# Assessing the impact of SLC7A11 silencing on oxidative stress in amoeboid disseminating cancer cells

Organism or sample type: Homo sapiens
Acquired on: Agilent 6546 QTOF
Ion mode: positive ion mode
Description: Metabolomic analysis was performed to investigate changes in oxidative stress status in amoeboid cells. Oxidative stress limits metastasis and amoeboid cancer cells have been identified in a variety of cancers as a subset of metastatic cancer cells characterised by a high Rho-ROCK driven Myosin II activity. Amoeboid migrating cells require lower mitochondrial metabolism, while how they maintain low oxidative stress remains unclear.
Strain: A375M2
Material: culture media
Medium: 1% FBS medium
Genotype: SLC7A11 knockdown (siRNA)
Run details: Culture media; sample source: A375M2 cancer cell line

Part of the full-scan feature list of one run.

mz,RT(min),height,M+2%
313.080,7.41,2.4e4,-
109.004,7.41,2.3e4,-
465.965,7.41,2.0e4,-
149.047,7.41,1.6e4,-
536.068,7.41,1.2e4,-
147.014,7.41,1.1e4,-
205.045,7.41,9.0e3,-
244.015,7.41,7.6e3,-
290.003,7.41,6.0e3,-
241.127,7.43,3.1e4,-
152.055,7.43,2.2e4,-
391.114,7.43,1.8e4,-
182.056,7.43,1.6e4,-
712.031,7.43,6.7e3,-
373.104,7.43,6.1e3,-
204.047,7.44,2.3e4,-
320.094,7.44,1.2e4,-
291.098,7.44,8.7e3,-
392.190,7.44,7.5e3,-
173.042,7.44,7.2e3,-
504.211,7.44,7.2e3,-
301.081,7.44,7.2e3,-
135.029,7.44,6.9e3,-
151.060,7.46,2.4e4,-
482.963,7.46,1.9e4,-
253.117,7.46,1.0e4,-
729.020,7.46,9.4e3,-
174.021,7.46,6.9e3,-
204.056,7.46,6.5e3,-
418.190,7.46,5.8e3,-
488.980,7.46,5.5e3,-
197.988,7.48,3.6e4,-
285.078,7.48,3.6e4,-
194.102,7.48,2.5e4,-
122.026,7.48,1.8e4,-
515.111,7.48,1.7e4,28
493.138,7.48,1.3e4,-
240.082,7.48,1.3e4,-
122.070,7.48,1.2e4,-
140.999,7.48,1.1e4,-
222.069,7.48,1.0e4,-
138.984,7.48,9.8e3,-
920.956,7.48,7.9e3,-
156.046,7.48,7.8e3,-
237.120,7.48,7.1e3,-
177.110,7.48,6.8e3,-
211.143,7.48,6.8e3,-
557.117,7.48,6.7e3,-
691.070,7.48,5.5e3,-
232.076,7.49,3.6e4,-
707.048,7.49,3.0e4,15
295.088,7.49,2.6e4,-
636.945,7.49,2.0e4,-
409.125,7.49,1.9e4,-
199.096,7.49,1.8e4,-
445.005,7.49,1.5e4,23
184.005,7.49,1.4e4,-
273.106,7.49,1.2e4,-
130.031,7.49,1.1e4,-
777.150,7.49,1.1e4,-
744.995,7.49,1.0e4,-
729.028,7.49,9.5e3,-
182.011,7.49,9.0e3,-
147.078,7.49,9.0e3,-
729.301,7.49,8.6e3,-
446.996,7.49,8.4e3,-
553.067,7.49,8.0e3,-
466.995,7.49,7.8e3,-
245.084,7.49,7.3e3,-
146.070,7.49,6.2e3,-
224.033,7.49,6.0e3,-
904.983,7.49,5.4e3,-
392.119,7.51,2.3e4,-
389.104,7.51,1.6e4,-
498.929,7.51,1.4e4,-
431.106,7.51,1.3e4,-
367.122,7.51,1.2e4,-
658.924,7.51,7.7e3,-
557.246,7.51,6.6e3,-
658.240,7.51,6.1e3,-
311.119,7.51,6.1e3,-
110.034,7.51,6.0e3,-
239.112,7.53,3.5e4,-
261.093,7.53,1.7e4,-
116.069,7.53,1.3e4,-
174.056,7.53,1.1e4,-
262.114,7.53,1.1e4,-
283.102,7.53,9.3e3,-
336.089,7.53,6.5e3,-
674.897,7.53,5.6e3,-
167.091,7.54,3.0e4,-
159.066,7.54,2.6e4,-
102.925,7.54,1.8e4,-
162.054,7.54,1.5e4,-
133.063,7.54,1.2e4,-
298.868,7.54,1.1e4,-
169.096,7.54,9.2e3,-
134.059,7.54,9.0e3,-
105.069,7.54,8.1e3,-
404.168,7.54,7.2e3,-
